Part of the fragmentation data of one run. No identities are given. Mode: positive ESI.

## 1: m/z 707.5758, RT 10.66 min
365.138  449
704.496  374
704.832  251
705.174  375
705.468  605
705.629  234
705.667  278
705.739  228
705.806  873
707.581  999

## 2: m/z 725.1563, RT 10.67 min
87.043  35
115.074  17
226.951  44
387.242  22
525.368  17
685.436  179
686.439  91
687.445  33
706.151  626
706.486  676
706.607  18
706.823  368
707.154  186
707.496  58
721.542  18
721.579  23
722.560  42
723.163  40
723.502  46
723.565  58
723.613  20
725.155  999

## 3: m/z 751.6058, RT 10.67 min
203.026  18
226.949  28
427.307  18
469.296  18
686.494  16
706.148  67
706.491  75
706.817  49
707.173  17
710.223  16
724.823  27
725.154  86
725.486  141
725.831  148
726.173  110
726.499  65
729.029  18
738.525  18
747.502  18
747.587  32
748.516  26
748.597  27
748.665  26
749.143  23
749.497  74
749.572  63
749.835  160
751.606  999

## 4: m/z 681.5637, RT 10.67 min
133.983  24
168.957  24
226.959  51
270.988  33
272.975  21
276.949  24
300.873  21
326.227  20
337.104  352
338.115  61
343.226  29
362.923  32
365.135  515
366.143  172
379.923  20
383.136  24
384.366  22
479.836  24
495.259  28
554.384  25
607.703  23
631.395  25
663.452  45
677.421  31
678.418  140
679.442  66
679.566  61
681.563  999

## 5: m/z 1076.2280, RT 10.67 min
87.046  29
158.966  32
226.949  162
298.971  41
362.925  59
364.919  32
430.910  122
506.341  36
513.398  32
568.998  30
796.575  34
1003.700  33
1031.208  41
1046.682  37
1047.636  32
1047.738  160
1048.035  49
1048.107  33
1048.227  136
1048.741  134
1049.729  30
1052.676  43
1054.704  42
1073.230  37
1073.400  30
1073.761  60
1074.245  81
1076.234  999

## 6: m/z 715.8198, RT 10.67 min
87.043  78
101.065  44
157.130  64
175.148  54
200.123  43
226.951  72
267.169  49
307.951  44
317.208  48
387.257  47
389.228  82
401.220  46
401.260  48
403.216  55
403.252  143
429.280  49
431.274  70
438.275  46
447.903  50
515.343  54
677.467  72
712.466  64
712.974  61
713.485  81
713.539  67
713.575  92
713.660  60
715.819  999

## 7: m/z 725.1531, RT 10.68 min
363.927  16
685.438  143
686.441  92
687.422  16
705.462  26
706.149  347
706.486  422
706.821  236
707.153  73
707.496  29
709.736  14
721.495  24
721.603  14
722.576  37
723.160  35
723.503  31
723.562  32
723.622  14
725.154  999

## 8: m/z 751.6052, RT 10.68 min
101.068  18
226.952  23
413.015  17
469.286  20
706.149  55
706.487  130
706.818  52
707.155  32
707.538  22
709.395  25
710.413  18
711.156  16
724.815  52
725.149  123
725.491  192
725.771  17
725.827  159
726.159  99
726.500  40
735.509  20
748.183  36
748.489  43
748.589  33
748.800  26
749.496  89
749.590  59
749.849  93
751.606  999

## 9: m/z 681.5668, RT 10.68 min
158.964  23
161.017  23
198.048  21
226.952  32
270.974  20
317.170  28
325.215  32
337.102  225
338.109  41
365.135  526
366.139  179
373.235  18
395.261  21
397.274  27
401.273  20
408.960  17
479.194  19
542.391  17
614.496  18
629.074  17
663.448  18
677.433  26
678.411  79
678.477  23
678.648  19
679.438  35
679.544  54
681.564  999

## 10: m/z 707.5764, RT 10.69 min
365.134  560
389.252  176
409.262  143
447.297  183
621.419  167
704.479  207
704.534  142
704.983  164
705.156  131
705.464  603
705.587  191
705.806  707
705.895  201
707.581  999

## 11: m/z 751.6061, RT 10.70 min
430.923  22
469.344  26
612.943  17
663.173  18
706.152  59
706.488  73
706.817  35
706.925  20
707.493  26
724.820  47
725.153  136
725.496  304
725.826  201
726.173  145
726.502  71
726.829  36
727.159  18
747.585  24
748.029  20
748.504  48
748.558  29
748.633  26
749.145  19
749.503  96
749.581  72
749.840  151
749.945  19
751.608  999

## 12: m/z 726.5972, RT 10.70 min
226.951  28
685.435  197
686.445  82
706.152  419
706.485  410
706.821  266
707.149  79
707.490  44
709.825  26
723.193  29
723.471  28
723.560  28
723.843  32
724.178  33
724.251  41
724.399  26
724.494  35
724.552  22
724.590  28
724.819  999
724.964  23
726.594  715

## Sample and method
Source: Homo sapiens
Mass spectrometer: maXis
Material: feces
Data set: Danone fermentation study
Repository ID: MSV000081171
